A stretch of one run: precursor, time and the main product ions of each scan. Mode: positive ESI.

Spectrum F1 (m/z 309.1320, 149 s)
Vs > 70 %: 309.129. M 10–30 %: 126.102,145.065,177.079,187.153,193.034,195.101,196.115,219.170,256.145,266.147,266.960,267.155,273.129. W ≤ 10 %: 307.126.

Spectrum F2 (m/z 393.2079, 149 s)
Vs > 70 %: 393.208. M 10–30 %: 129.102. W ≤ 10 %: 118.101,165.065,166.092,170.050,171.096,181.052,182.085,192.072,198.111,213.147,215.143,238.134,243.138,263.101,277.062,278.187,283.148,300.086,302.841,330.191,351.013,363.691,364.159,368.672,373.143,388.840.

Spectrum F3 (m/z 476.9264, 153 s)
Vs > 70 %: 143.118. S 30–70 %: 171.112,228.133. M 10–30 %: 110.073,129.104,134.044,144.127,184.095,186.115,193.098,254.189,261.174,268.126,283.128,294.192,295.122,329.142,336.218,345.176,346.880,361.167,372.188,396.286,414.243,428.269,453.926,461.694,471.266.

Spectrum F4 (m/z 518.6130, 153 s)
Vs > 70 %: 518.619. S 30–70 %: 186.119,189.086,230.147,237.116,454.176,496.286,498.504,514.778,516.799. M 10–30 %: 102.056,153.069,176.121,199.077,217.087,243.132,256.126,268.129,285.092,289.951,324.868,339.105,443.712,461.373,480.487,507.461,512.273,512.609.

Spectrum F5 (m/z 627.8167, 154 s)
Vs > 70 %: 627.818. M 10–30 %: 118.084,183.048,221.099,226.123,244.093,251.124,264.117,284.158,318.176,323.247,334.172,354.694,411.719,412.208,413.103,480.228,486.050,505.265,515.256,527.364,541.674,561.773,584.307,590.408,595.310,623.920,625.348.

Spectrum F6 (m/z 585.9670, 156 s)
Vs > 70 %: 585.973. S 30–70 %: 106.044,166.059,171.115,172.061,186.123,189.136,203.079,254.090,267.143,308.171,311.209,328.095,329.204,337.105,379.166,390.225,431.175,441.290,448.131,449.135,496.942,504.773,512.331,530.124,536.449,566.276,580.290.

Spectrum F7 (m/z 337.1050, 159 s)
Vs > 70 %: 337.104. S 30–70 %: 113.064. M 10–30 %: 86.097,103.062,107.083,160.134,162.077,184.114,200.056,213.051,214.122,233.109,237.170,249.062,253.130,259.067,263.082,296.039,299.200,310.950,311.181,317.285,320.118,321.192,335.109,335.148,335.186,335.222.

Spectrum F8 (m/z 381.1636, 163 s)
Vs > 70 %: 381.166. S 30–70 %: 139.050,207.057,367.847. M 10–30 %: 93.049,120.086,121.041,137.097,140.060,163.108,165.060,170.102,180.075,201.102,202.109,210.149,221.072,236.110,255.063,267.158,283.055,297.082,302.686,311.118,315.270,337.176,353.169,363.164.

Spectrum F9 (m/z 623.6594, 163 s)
Vs > 70 %: 623.667. S 30–70 %: 129.105,186.119,215.137,218.086,238.094,249.113,264.179,309.957,311.125,334.169,353.197,390.200,393.990,429.246,429.349,458.985,473.523,486.986,487.092,503.271,540.994,541.151,552.069,583.172,588.687,621.128,621.272.

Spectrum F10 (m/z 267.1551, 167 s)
Vs > 70 %: 267.153. S 30–70 %: 204.038,218.106. M 10–30 %: 98.073,169.039,189.081,189.123,192.023,193.073,203.067,210.065,212.920,215.061,236.098,237.115,245.021,249.121,251.194,260.977.

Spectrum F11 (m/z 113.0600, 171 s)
Vs > 70 %: 113.060.

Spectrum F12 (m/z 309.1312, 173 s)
Vs > 70 %: 181.047,309.132. S 30–70 %: 132.104,268.070. M 10–30 %: 93.074,123.079,136.080,139.049,143.003,149.135,158.074,163.144,192.982,203.115,218.999,235.104,237.044,250.141,265.043,276.999,284.692,288.123,289.043,292.115,294.103,307.046,307.154,307.224.

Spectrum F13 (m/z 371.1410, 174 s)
Vs > 70 %: 311.111. S 30–70 %: 369.222. M 10–30 %: 99.054,160.111,181.044,312.112,342.185,369.147. W ≤ 10 %: 107.068,144.060,155.012,167.069,176.115,181.084,185.094,195.087,207.028,209.154,251.071,262.175,297.164,311.058,325.227,329.919,352.144,352.185,369.284,369.426.

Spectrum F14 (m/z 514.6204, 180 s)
Vs > 70 %: 143.120,171.115,247.127. S 30–70 %: 88.039,129.100,132.101,194.096,267.156,268.159,374.180,397.285,490.954. M 10–30 %: 120.079,157.109,167.069,171.080,182.056,186.123,195.108,238.123,281.195,283.122,413.099,414.748,418.773,428.277,449.264,512.269.

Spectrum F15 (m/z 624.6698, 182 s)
Vs > 70 %: 624.674. S 30–70 %: 427.173,622.032. M 10–30 %: 86.099,187.113,192.039,224.177,228.079,229.049,267.135,287.967,300.683,309.141,313.194,347.715,377.748,385.228,393.195,409.166,410.197,415.080,420.225,454.261,467.122,471.259,529.975,576.516,617.020.

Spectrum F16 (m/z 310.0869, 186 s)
Vs > 70 %: 101.062,147.116,153.091,167.070,168.103,179.003,195.057,197.087,199.096,201.009,223.031,227.055,291.054,292.129,304.094. S 30–70 %: 110.975,183.086,204.073,230.120,237.041,247.045,274.077,280.074,281.903,291.105,292.105,293.192,294.216.

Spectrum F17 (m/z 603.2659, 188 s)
Vs > 70 %: 415.162. M 10–30 %: 209.045,226.108,227.059,245.067,250.986,259.083,263.078,380.190,397.126,416.169,570.616,601.258. W ≤ 10 %: 155.069,184.071,190.063,307.147,314.178,337.900,381.076,393.997,415.084,417.494,434.145,489.164,499.196,514.696,591.337.

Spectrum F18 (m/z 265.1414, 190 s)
Vs > 70 %: 265.139. M 10–30 %: 185.048,205.050,209.118,244.984,246.895. W ≤ 10 %: 139.110,167.103,177.092,207.062,237.035,246.069,249.065,249.153,250.059,263.063.

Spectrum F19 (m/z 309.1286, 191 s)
Vs > 70 %: 307.150. S 30–70 %: 95.085,113.064,117.089,131.889,134.085,159.077,265.144,271.141,286.035,291.106,291.133,297.089. M 10–30 %: 113.047,188.146,195.004,206.879,251.048,263.098,275.071,291.082,292.136,292.163.

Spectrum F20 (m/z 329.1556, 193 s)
Vs > 70 %: 329.156. M 10–30 %: 221.923,311.086,313.145,322.331,326.849. W ≤ 10 %: 133.024,149.060,151.109,159.120,183.102,209.093,211.076,220.120,223.091,253.136,255.031,258.874,285.095,293.172,299.083,301.142,304.122,311.122,311.195,312.124,316.123,327.186.

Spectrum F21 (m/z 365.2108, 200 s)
Vs > 70 %: 239.939,242.152,246.159,338.149,339.172. S 30–70 %: 120.081,165.091,174.100,181.122,192.040,211.027,227.088,243.077,245.154,251.134,263.060,267.051,277.182,291.163,298.928,305.191,306.189,307.095,347.029,349.194,350.174,363.177. M 10–30 %: 268.097.

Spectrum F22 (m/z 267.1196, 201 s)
Vs > 70 %: 267.118. M 10–30 %: 149.099,156.070,165.017,175.113,179.061,181.060,185.081,186.906,198.187,209.068,212.053,227.049,233.072,246.067,249.087,249.147,249.902,250.964,251.134,261.071.

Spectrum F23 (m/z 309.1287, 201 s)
Vs > 70 %: 309.131. S 30–70 %: 181.050,234.101,262.144,272.202,307.148. M 10–30 %: 113.056,117.089,131.086,135.127,151.040,154.069,163.111,223.073,228.781,230.166,237.026,243.990,249.109,251.128,258.074,261.116,263.063,264.211,265.089,290.956,291.072,306.053.

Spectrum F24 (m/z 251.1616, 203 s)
Vs > 70 %: 251.160. S 30–70 %: 233.093. M 10–30 %: 125.080,149.057,155.019,181.082,191.102,199.102,216.935,233.066,234.918,234.950,240.108. W ≤ 10 %: 146.976,205.044,229.097,232.070.

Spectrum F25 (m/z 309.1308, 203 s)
Vs > 70 %: 309.131. S 30–70 %: 155.116,192.029,247.036. M 10–30 %: 91.871,135.046,151.094,156.012,159.120,161.093,167.074,176.068,204.158,207.125,224.894,257.067,276.076,282.937,286.132,291.075,299.900. W ≤ 10 %: 260.916,307.186.

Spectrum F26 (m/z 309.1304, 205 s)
Vs > 70 %: 156.079,309.131. S 30–70 %: 156.012,245.107. M 10–30 %: 108.044,117.093,123.070,127.074,141.050,154.066,173.055,174.094,174.981,181.117,197.009,212.000,218.021,226.114,229.064,233.081,243.987,245.074,250.914,257.195,260.913,267.149,293.189,303.133.

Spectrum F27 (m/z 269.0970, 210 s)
Vs > 70 %: 253.145,255.053. S 30–70 %: 154.017,197.115,207.056,232.926,237.192,261.254,267.126.

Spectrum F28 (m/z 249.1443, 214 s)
Vs > 70 %: 249.143. M 10–30 %: 115.014,115.112,156.075,187.077,192.075,197.073,203.095,209.110,214.913,215.012.

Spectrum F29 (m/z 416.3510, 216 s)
Vs > 70 %: 416.352. W ≤ 10 %: 108.047,123.068,153.089,166.154,182.056,195.043,203.930,221.046,230.066,240.096,247.064,257.061,258.218,259.060,274.232,307.084,321.220,330.104,350.886,369.261,380.233,383.155,386.988,390.881,394.211,397.944,414.233.

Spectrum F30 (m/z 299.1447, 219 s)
Vs > 70 %: 299.145. M 10–30 %: 186.098,211.073,218.895,229.121,251.017,254.919,267.142,270.921,279.148,281.104,283.078. W ≤ 10 %: 196.997,198.933,258.900,297.233.

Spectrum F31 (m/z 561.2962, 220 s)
Vs > 70 %: 561.298. M 10–30 %: 143.015,200.143,220.123,239.057,243.089,368.194,370.211,415.178. W ≤ 10 %: 131.049,140.037,169.106,180.840,221.117,249.109,251.115,261.135,310.146,312.000,332.892,339.204,342.078,403.235,440.086,501.249,519.124,528.028,559.722.

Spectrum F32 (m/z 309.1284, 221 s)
Vs > 70 %: 309.132. S 30–70 %: 124.055. M 10–30 %: 95.087,108.047,113.098,159.115,169.122,191.116,200.047,223.132,248.189,251.125,264.208,287.086,289.101,307.119,307.188.

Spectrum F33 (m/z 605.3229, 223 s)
Vs > 70 %: 605.328. M 10–30 %: 530.314. W ≤ 10 %: 183.100,187.142,191.091,193.081,249.106,250.078,276.165,287.174,305.081,305.141,305.165,305.213,319.150,358.839,414.059,420.715,428.846,447.264,466.133,473.251,499.245,502.302,511.881,521.827,542.143,554.158.

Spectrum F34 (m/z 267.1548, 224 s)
Vs > 70 %: 267.156. S 30–70 %: 216.041,247.092. M 10–30 %: 107.085,186.919,196.037,197.909,220.120,223.111,230.970,249.153,258.112. W ≤ 10 %: 243.154.

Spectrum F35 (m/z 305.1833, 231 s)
Vs > 70 %: 245.150. S 30–70 %: 223.129,230.882,244.930,284.843. M 10–30 %: 94.070,99.056,107.083,153.002,162.923,175.081,177.163,181.044,192.142,223.049,225.112,231.082,239.109,239.140,242.025,244.167,270.918,273.023,287.082,287.238,288.112,288.928,303.150.

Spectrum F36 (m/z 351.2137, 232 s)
Vs > 70 %: 351.212. M 10–30 %: 95.083,193.123,205.923,206.089,223.025,235.095,244.071,245.067,254.151,260.157,267.116,277.089,286.064,289.182,292.119,292.190,316.062,318.161,333.219,335.182,335.324,349.165,349.220,349.269. W ≤ 10 %: 143.069,257.150,335.211.

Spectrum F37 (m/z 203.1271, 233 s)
Vs > 70 %: 203.129. M 10–30 %: 93.086,101.064,125.097,129.103,134.004,139.070,157.087,157.119,162.017,175.092,184.098,185.137,189.123. W ≤ 10 %: 112.086,196.001.

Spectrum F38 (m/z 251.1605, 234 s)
Vs > 70 %: 251.162. M 10–30 %: 129.073,167.067,205.155,216.938,217.046,230.099,231.052,233.133,238.091. W ≤ 10 %: 225.094,234.198,234.952.

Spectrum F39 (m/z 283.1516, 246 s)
Vs > 70 %: 283.151. S 30–70 %: 153.002,257.891. M 10–30 %: 107.103,111.047,130.045,165.075,167.144,184.896,203.152,207.136,208.106,209.877,214.035,216.923,220.918,222.053,239.158,263.124,264.324. W ≤ 10 %: 75.013,229.990.

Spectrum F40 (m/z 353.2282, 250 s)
Vs > 70 %: 353.231. M 10–30 %: 140.143,142.943,195.101,230.933,231.133,289.144,301.989,305.123,335.196,341.938,351.182,351.214. W ≤ 10 %: 129.859,163.146,192.061,251.115,300.179,315.068,315.888,319.107,334.220,349.027.

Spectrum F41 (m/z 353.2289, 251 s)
Vs > 70 %: 353.232. M 10–30 %: 134.942,137.067,173.045,183.151,185.156,217.075,225.168,231.115,241.096,280.090,335.228,338.178,351.210. W ≤ 10 %: 169.083,235.095,259.894,311.223,312.919,317.210,319.203,351.177.

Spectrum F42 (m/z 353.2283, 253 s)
Vs > 70 %: 353.229. M 10–30 %: 167.087,199.001,199.138,203.121,211.062,241.115,246.929,260.929,262.082,281.121,293.322,295.115,307.067,313.349,351.170,351.666. W ≤ 10 %: 95.046,351.211.

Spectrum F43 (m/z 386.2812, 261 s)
Vs > 70 %: 386.279. M 10–30 %: 182.091. W ≤ 10 %: 110.071,123.114,136.084,143.081,148.086,173.113,181.076,182.064,183.096,204.146,239.960,245.136,250.154,256.920,262.153,263.079,263.156,271.219,271.984,280.697,292.902,318.030,332.870,340.272,350.207,352.241.

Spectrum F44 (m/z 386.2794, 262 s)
Vs > 70 %: 386.281. S 30–70 %: 182.091. M 10–30 %: 101.930,136.084,153.086,166.059,171.114,192.067,216.146,240.228,253.158,264.201,282.247,323.247,351.188,364.079. W ≤ 10 %: 95.083,109.081,137.134,174.960,182.112,187.115,197.109,201.150,204.978,227.031,285.105,365.189.

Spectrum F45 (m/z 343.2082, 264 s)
Vs > 70 %: 343.211. S 30–70 %: 163.075,193.087,277.158,279.115,313.158. M 10–30 %: 103.065,107.085,159.117,162.829,209.119,225.177,260.922,295.186,297.171,311.234,332.874,341.195.

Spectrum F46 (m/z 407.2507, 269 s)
Vs > 70 %: 407.254. M 10–30 %: 95.063,101.060,121.042,139.054,150.063,173.079,212.078,219.051,233.181,253.909,257.178,292.895,311.184,316.823,318.158,333.197,360.043,368.863,387.168,388.192,390.852,398.890,401.128. W ≤ 10 %: 159.069,223.022,257.143,371.192.

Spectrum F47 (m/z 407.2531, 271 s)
Vs > 70 %: 407.252. M 10–30 %: 81.069,93.070,101.058,107.085,109.101,111.124,121.037,123.056,139.034,205.132,205.183,223.200,232.926,240.852,256.110,278.137,279.038,287.139,292.901,301.104,305.081,310.924,341.857,376.081,389.849,390.246,390.888.

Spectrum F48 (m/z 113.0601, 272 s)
Vs > 70 %: 113.060. M 10–30 %: 97.152.

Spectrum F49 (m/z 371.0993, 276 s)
Vs > 70 %: 371.102. M 10–30 %: 93.068,113.066,161.022,181.033,231.050,240.230,249.069,272.129,325.107,343.107,369.130. W ≤ 10 %: 125.983,143.005,153.086,160.999,163.029,185.118,251.068,257.078,273.056,275.079,275.140,277.082,286.125,289.073,303.081,306.098.

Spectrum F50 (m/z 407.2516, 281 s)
Vs > 70 %: 407.256. S 30–70 %: 139.050. M 10–30 %: 87.042,127.027,168.077,179.109,183.094,200.045,209.070,215.105,223.058,251.202,252.180,271.249,272.080,275.077,283.085,291.843,301.094,310.844,313.853,336.879,344.241,349.172,361.939,388.251,389.866,405.228.

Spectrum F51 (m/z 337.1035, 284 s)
Vs > 70 %: 337.104. M 10–30 %: 139.079,159.132,165.091,174.163,181.068,225.851,231.173,242.921,244.878,250.154,271.121,275.117,316.856,318.165,330.017,335.219. W ≤ 10 %: 145.872,205.778,265.141,303.189,315.903,331.024.

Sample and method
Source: Homo sapiens
Acquired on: maXis
Preparation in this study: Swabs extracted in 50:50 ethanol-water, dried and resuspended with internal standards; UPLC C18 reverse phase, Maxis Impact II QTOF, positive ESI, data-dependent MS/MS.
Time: Week 6
Clinical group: healthy
Method: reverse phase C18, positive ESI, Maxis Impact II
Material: skin swab, chest
Project: Lululemon clothes study
